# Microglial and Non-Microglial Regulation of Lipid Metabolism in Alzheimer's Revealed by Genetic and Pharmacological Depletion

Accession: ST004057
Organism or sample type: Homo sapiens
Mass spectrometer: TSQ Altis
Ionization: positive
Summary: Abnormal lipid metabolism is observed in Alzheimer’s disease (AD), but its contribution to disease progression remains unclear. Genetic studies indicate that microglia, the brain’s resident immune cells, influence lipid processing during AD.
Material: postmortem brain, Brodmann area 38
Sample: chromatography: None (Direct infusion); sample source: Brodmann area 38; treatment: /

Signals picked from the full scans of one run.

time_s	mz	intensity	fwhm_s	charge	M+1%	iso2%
39	267.1	5.9e5	4	-	-	-
39	269.0	5.2e5	3	1	26	-
39	277.1	4.9e5	5	1	8	-
39	304.2	4.7e5	3	-	-	-
39	309.2	3.6e5	3	1	25	-
39	317.1	2.7e5	2	-	-	-
39	303.1	2.3e5	3	-	-	-
39	421.3	2.2e5	4	1	34	-
39	275.1	1.4e5	6	-	-	-
39	493.2	1.4e5	6	-	-	-
39	420.3	1.3e5	4	-	-	-
40	592.4	4.3e5	6	-	-	-
40	333.1	2.8e5	4	1	25	-
42	337.0	3.8e6	7	1	20	9
42	335.1	9.4e5	4	1	16	-
42	547.2	3.2e5	6	-	-	-
42	329.1	2.3e5	6	-	-	-
42	360.2	2.2e5	6	-	-	-
42	508.2	2.0e5	5	-	-	-
42	377.2	2.0e5	5	-	-	-
42	353.1	2.0e5	6	1	28	-
42	357.0	1.9e5	3	1	28	-
42	502.3	1.8e5	9	-	-	-
42	550.2	1.7e5	4	-	-	-
42	355.2	1.7e5	5	-	-	-
42	509.3	1.7e5	4	-	-	-
42	328.2	1.7e5	6	-	-	-
42	383.1	1.6e5	4	-	-	-
42	332.2	1.6e5	5	-	-	-
42	371.1	1.5e5	5	1	37	-
42	517.3	1.4e5	6	-	-	-
42	365.1	1.1e7	6	1	18	4
42	349.1	4.8e6	6	1	17	14
42	363.2	7.5e5	5	1	15	-
42	544.3	4.4e5	4	-	-	-
42	541.1	4.0e5	3	1	56	30
42	532.3	3.9e5	15	-	-	-
42	548.3	3.9e5	6	1	47	-
42	348.2	3.7e5	6	-	-	-
42	361.2	3.4e5	3	1	34	-
42	533.3	3.2e5	3	1	56	-
42	588.2	3.1e5	3	-	-	-
42	596.2	3.1e5	5	-	-	-
42	343.2	2.8e5	7	-	-	-
42	545.3	2.8e5	7	-	-	-
42	586.7	2.7e5	4	-	-	-
42	552.3	2.7e5	6	-	-	-
42	590.3	2.6e5	6	-	-	-
42	546.4	2.6e5	3	-	-	-
42	551.3	2.5e5	3	-	-	-
42	585.0	2.4e5	3	-	-	-
42	589.3	2.4e5	4	-	-	-
42	587.4	2.3e5	5	-	-	-
42	582.3	2.3e5	14	1	58	-
42	563.3	2.1e5	3	-	-	-
42	347.1	2.1e5	6	-	-	-
42	341.1	2.0e5	5	1	17	-
42	575.5	1.9e5	14	-	-	-
42	598.3	1.9e5	4	-	-	-
42	577.6	1.8e5	5	-	-	-
42	345.1	1.7e5	6	1	28	-
42	553.3	1.7e5	6	-	-	-
42	557.3	1.6e5	5	-	-	-
42	591.8	1.6e5	3	-	-	-
42	561.7	1.6e5	6	-	-	-
42	556.3	1.5e5	4	-	-	-
42	561.1	1.5e5	4	-	-	-
42	581.6	1.5e5	6	-	-	-
42	405.2	1.4e5	3	-	-	-
42	531.3	1.4e5	11	-	-	-
42	554.2	1.4e5	5	-	-	-
42	409.3	1.4e5	6	-	-	-
43	263.1	1.9e7	4	1	15	5
43	261.0	9.9e6	3	-	-	-
43	301.1	2.2e6	2	1	14	12
43	289.1	1.9e6	2	1	7	17
43	273.1	9.3e5	3	1	19	23
43	237.1	7.8e5	3	1	21	-
43	283.1	5.1e5	2	-	-	-
43	207.1	5.0e5	5	1	12	-
43	304.2	4.5e5	2	-	-	-
43	211.0	4.2e5	4	-	-	-
43	232.0	3.9e5	2	-	-	-
43	216.0	3.8e5	3	-	-	-
43	519.3	3.8e5	4	1	38	-
43	271.1	3.6e5	4	-	-	-
43	259.1	2.8e5	2	1	29	-
43	234.1	2.8e5	4	-	-	-
43	518.3	2.7e5	6	-	-	-
43	309.1	2.6e5	4	1	25	-
43	581.1	2.4e5	7	-	-	-
43	277.1	2.4e5	4	1	22	-
43	584.2	2.2e5	6	-	-	-
43	537.2	2.1e5	3	1	54	-
43	599.4	2.0e5	6	-	-	-
43	535.3	1.9e5	4	-	-	-
43	516.3	1.9e5	4	-	-	-
43	576.4	1.8e5	6	-	-	-
43	573.4	1.7e5	2	-	-	-
43	210.0	1.6e5	3	-	-	-
43	507.2	1.6e5	9	-	-	-
43	572.5	1.6e5	3	-	-	-
43	228.1	1.5e5	2	-	-	-
43	578.5	1.5e5	5	-	-	-
43	593.5	1.5e5	3	-	-	-
43	566.9	1.3e5	12	-	-	-
44	280.1	4.7e6	4	1	22	5
44	245.1	4.6e6	3	1	15	6
44	262.1	3.2e6	4	-	-	-
44	268.0	2.9e6	4	1	19	-
44	284.0	2.7e6	4	-	-	-
44	204.0	2.3e6	2	-	-	-
44	285.1	1.7e6	3	1	31	18
44	321.1	1.5e6	5	1	16	-
44	239.1	1.0e6	4	1	13	-
44	249.1	9.5e5	4	1	22	-
44	223.1	8.2e5	3	1	14	-
44	295.1	7.1e5	2	-	-	-
44	299.1	6.6e5	2	1	16	-
44	297.1	6.4e5	2	1	17	-
44	251.1	6.4e5	3	-	-	-
44	205.0	6.3e5	3	-	-	-
44	253.1	5.9e5	3	1	25	-
44	243.0	5.4e5	3	-	-	-
44	293.1	5.2e5	3	1	13	-
44	257.1	5.1e5	3	1	14	-
44	225.1	4.9e5	3	1	19	-
44	296.1	4.9e5	3	-	-	-
44	311.2	4.8e5	3	-	-	-
44	267.1	4.8e5	4	-	-	-
44	235.1	4.8e5	3	1	19	-
44	219.1	4.7e5	3	-	-	-
44	221.1	4.6e5	3	1	20	-
44	201.1	4.3e5	2	1	24	27
44	313.1	4.0e5	4	-	-	-
44	227.0	3.5e5	4	-	-	-
44	230.1	3.4e5	3	-	-	-
44	319.1	3.3e5	3	-	-	-
44	244.1	3.2e5	3	-	-	-
44	220.1	3.0e5	3	-	-	-
44	255.1	2.9e5	3	-	-	-
44	252.1	2.6e5	3	-	-	-
44	359.2	2.4e5	6	-	-	-
44	493.1	2.2e5	3	-	-	-
44	437.2	2.0e5	5	-	-	-
44	206.0	1.9e5	2	-	-	-
44	231.1	1.9e5	3	-	-	-
44	218.1	1.9e5	3	-	-	-
44	315.1	1.8e5	4	-	-	-
44	391.2	1.6e5	4	-	-	-
44	469.3	1.6e5	3	-	-	-
44	407.2	1.6e5	4	-	-	-
45	387.1	2.7e5	4	1	30	-
45	584.5	2.5e5	15	-	-	-
45	585.6	2.2e5	7	-	-	-
46	530.3	3.5e5	4	-	-	-
46	529.4	3.0e5	6	-	-	-
47	405.2	2.5e5	3	-	-	-
47	378.2	1.7e5	3	-	-	-
47	537.6	1.4e5	8	-	-	-
47	397.2	1.9e5	4	-	-	-
47	574.8	1.9e5	6	-	-	-
47	439.1	1.7e5	5	-	-	-
47	407.2	1.6e5	9	-	-	-
47	396.2	1.6e5	4	-	-	-
48	262.1	3.7e6	3	-	-	-
48	255.1	4.2e5	10	-	-	-
48	393.2	3.5e5	9	-	-	-
48	381.2	3.0e5	10	1	25	-
48	399.3	2.0e5	10	-	-	-
48	400.3	2.0e5	5	-	-	-
48	380.3	1.7e5	9	-	-	-
48	409.2	1.6e5	3	-	-	-
48	415.0	1.5e5	5	-	-	-
48	449.2	1.5e5	3	1	45	-
48	556.2	1.4e5	10	1	45	-
49	245.1	5.2e6	4	1	12	-
49	243.0	6.3e5	4	-	-	-
49	519.3	4.9e5	8	-	-	-
49	227.0	4.7e5	10	-	-	-
49	551.4	4.3e5	6	-	-	-
49	244.1	3.9e5	4	-	-	-
49	518.3	3.8e5	3	-	-	-
49	544.0	3.6e5	6	-	-	-
49	212.1	3.5e5	10	-	-	-
49	552.3	3.4e5	11	-	-	-
49	364.4	2.7e5	3	-	-	-
49	592.4	2.6e5	9	1	51	-
49	547.3	2.4e5	7	-	-	-
49	545.3	2.3e5	10	-	-	-
49	522.3	2.2e5	7	-	-	-
49	553.3	2.1e5	5	-	-	-
49	543.1	1.9e5	8	-	-	-
49	242.0	1.9e5	4	-	-	-
49	521.3	1.9e5	14	-	-	-
49	558.2	1.8e5	9	-	-	-
49	516.3	1.7e5	3	-	-	-
49	517.4	1.6e5	8	-	-	-
49	550.2	1.6e5	12	-	-	-
49	561.3	1.3e5	8	-	-	-
